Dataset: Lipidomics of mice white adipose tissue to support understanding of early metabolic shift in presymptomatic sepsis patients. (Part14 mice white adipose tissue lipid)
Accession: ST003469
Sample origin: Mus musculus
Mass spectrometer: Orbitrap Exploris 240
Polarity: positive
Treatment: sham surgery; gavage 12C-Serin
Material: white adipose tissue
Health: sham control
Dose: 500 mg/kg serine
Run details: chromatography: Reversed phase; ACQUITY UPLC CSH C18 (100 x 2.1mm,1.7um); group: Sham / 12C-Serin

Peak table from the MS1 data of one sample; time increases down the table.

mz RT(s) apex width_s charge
813.346 145 1.4e5 5 -
705.378 145 1.3e5 3 1
579.108 145 1.3e5 6 1
689.402 145 1.3e5 3 -
341.185 145 1.3e5 3 -
927.659 145 1.3e5 3 -
471.142 145 1.3e5 5 -
274.975 145 1.3e5 3 -
696.439 145 1.2e5 5 1
1060.632 145 1.2e5 3 -
969.731 145 3.7e5 3 1
917.623 145 2.4e5 3 1
379.282 145 2.3e5 3 -
441.291 145 1.9e5 4 -
460.363 145 1.7e5 4 1
645.503 145 1.7e5 5 1
733.518 145 1.6e5 4 1
717.547 145 1.6e5 3 1
916.621 145 1.4e5 5 -
985.703 145 1.4e5 3 -
739.527 145 1.3e5 3 -
441.253 145 1.2e5 3 -
690.141 146 7.7e5 4 1
447.100 146 5.1e5 4 1
429.089 147 1.1e6 4 1
424.283 147 6.1e5 4 1
408.308 147 6.0e5 3 1
250.178 147 4.3e5 4 -
221.175 147 2.6e5 3 -
266.173 147 2.1e5 4 -
547.340 147 1.3e5 7 1
362.303 147 1.3e5 3 -
488.301 147 1.3e5 4 -
228.196 147 1.1e6 4 1
244.191 147 4.4e5 4 1
526.410 147 3.8e5 9 1
531.366 147 3.4e5 6 1
582.207 147 3.3e5 5 1
226.180 147 2.3e5 4 -
211.169 147 2.0e5 3 -
209.154 147 1.5e5 3 -
459.416 148 1.0e6 4 1
484.436 148 7.4e5 5 1
445.400 148 6.1e5 4 1
554.443 148 1.9e5 9 1
326.305 148 1.4e5 4 -
582.473 151 1.3e5 7 1
450.431 151 1.5e5 5 1
678.471 151 1.2e5 10 -
604.413 151 1.2e5 4 1
516.426 152 1.6e5 5 -
460.363 153 1.2e5 5 -
421.194 153 2.0e5 4 1
614.142 154 1.3e5 5 1
547.402 157 1.3e6 4 1
474.313 157 6.6e5 4 1
469.081 157 6.2e5 4 1
447.100 157 5.0e5 4 1
429.089 157 3.3e5 5 1
464.126 157 2.7e5 5 1
485.055 157 1.7e5 4 1
519.371 157 3.2e5 5 1
533.387 157 1.9e5 4 1
340.394 160 2.5e5 5 1
293.248 161 1.2e5 4 -
512.394 162 1.8e5 5 1
328.321 163 6.8e5 4 1
454.426 165 2.8e5 5 1
530.376 165 6.7e5 4 1
457.287 165 3.2e5 5 1
502.344 165 1.2e5 4 1
498.395 166 1.3e5 5 1
425.305 166 1.2e5 5 1
282.905 167 2.0e5 30 -
456.360 169 1.8e5 4 1
354.337 169 1.3e5 5 1
421.195 169 1.2e5 4 1
284.295 169 1.8e5 5 -
415.342 170 3.3e5 5 1
455.334 170 3.1e5 5 1
450.379 170 1.5e5 5 1
478.410 171 1.2e5 5 1
295.300 173 4.0e5 3 -
268.978 175 4.7e5 6 -
642.210 176 1.3e6 6 -
297.083 176 1.1e6 5 -
299.062 177 1.2e6 4 -
643.211 177 1.1e6 5 1
655.206 177 7.7e5 6 -
429.089 177 7.5e5 6 -
227.452 177 5.9e5 5 -
227.022 177 5.6e5 4 -
577.125 177 4.4e5 5 -
248.059 177 4.2e5 5 -
207.033 177 4.2e5 5 -
630.125 177 9.8e5 5 -
672.204 177 7.4e5 5 -
281.052 177 5.1e5 5 -
326.378 178 4.8e5 5 -
700.234 179 3.2e5 7 -
446.375 180 4.6e5 2 -
241.100 181 1.9e5 40 -
528.409 181 1.4e5 11 -
468.357 181 2.1e5 2 1
350.893 181 1.5e5 7 -
344.228 181 1.4e5 44 -
312.362 182 1.1e6 5 1
746.595 183 1.0e6 3 -
742.636 183 5.8e5 3 1
511.255 183 2.9e5 4 -
560.386 183 2.8e5 4 1
806.552 183 1.8e5 3 1
783.663 183 1.6e5 3 -
579.105 183 1.2e5 3 -
515.328 183 1.4e6 4 1
588.418 183 1.3e6 4 1
443.268 183 1.2e6 3 1
790.558 183 5.8e5 4 1
210.110 183 3.6e5 5 -
762.570 183 3.3e5 3 -
758.437 183 2.5e5 3 -
615.142 183 2.4e5 5 -
537.310 183 2.2e5 3 1
1113.888 183 1.7e5 3 -
703.567 183 1.6e5 3 -
532.354 183 1.4e5 5 -
573.226 183 1.4e5 4 -
427.290 183 1.2e5 3 -
214.918 184 8.6e5 4 -
411.243 184 5.5e5 5 1
232.928 184 4.4e5 3 -
255.944 184 4.0e5 3 -
616.140 184 2.2e5 5 1
500.174 184 2.2e5 4 -
548.202 184 2.0e5 3 -
430.274 184 1.9e5 5 1
469.232 184 1.8e5 3 -
425.152 184 1.6e5 3 -
832.570 184 1.6e5 5 1
466.179 184 1.5e5 3 -
441.125 184 1.4e5 3 -
395.220 184 1.4e5 4 -
597.504 184 1.3e5 3 -
387.269 184 1.3e5 5 -
271.916 184 1.2e5 5 -
236.168 185 3.0e5 8 -
506.191 185 2.9e5 3 -
282.905 185 2.8e5 9 -
702.374 185 1.8e5 3 1
493.139 185 1.6e5 4 -
450.431 185 1.4e5 3 -
568.162 185 1.3e5 4 -
295.956 185 1.3e5 4 -
778.397 185 1.3e5 3 -
488.301 186 1.5e5 3 -
440.410 186 1.5e5 3 -
688.161 187 1.5e5 8 1
530.442 187 1.5e5 3 -
637.468 187 1.3e5 5 2
429.278 189 2.8e5 7 -
512.260 189 2.1e5 7 -
764.159 189 1.9e5 3 -
501.226 189 1.6e5 7 -
558.422 189 1.4e5 30 -
615.455 189 1.3e5 5 2
507.366 189 8.1e5 5 1
502.410 189 7.4e5 5 1
401.341 189 6.5e5 4 1
790.558 189 4.5e5 5 -
453.253 189 4.3e5 6 1
874.785 189 3.3e5 6 1
571.397 189 2.9e5 8 -
789.546 189 2.6e5 8 -
517.344 189 2.5e5 3 -
527.221 189 2.3e5 7 -
792.515 189 2.1e5 5 -
832.569 189 2.0e5 5 -
274.274 189 1.9e5 44 -
452.395 189 1.8e5 43 -
556.442 189 1.7e5 44 -
465.250 189 1.7e5 7 -
518.369 189 1.5e5 12 -
543.192 189 1.5e5 6 -
313.274 189 1.4e5 8 -
781.579 189 1.3e5 7 -
847.517 189 1.2e5 5 -
523.340 189 1.2e5 7 -
331.248 190 3.7e5 7 -
745.490 190 3.4e5 4 1
768.650 190 3.3e5 4 -
284.295 190 3.0e5 3 -
370.368 190 2.5e5 4 -
654.332 190 2.3e5 7 1
459.240 190 2.1e5 4 -
875.520 190 1.8e5 5 1
892.542 190 1.7e5 34 1
298.311 190 1.6e5 4 -
850.616 190 1.4e5 5 -
539.325 190 1.2e5 3 -
397.272 190 1.1e6 4 1
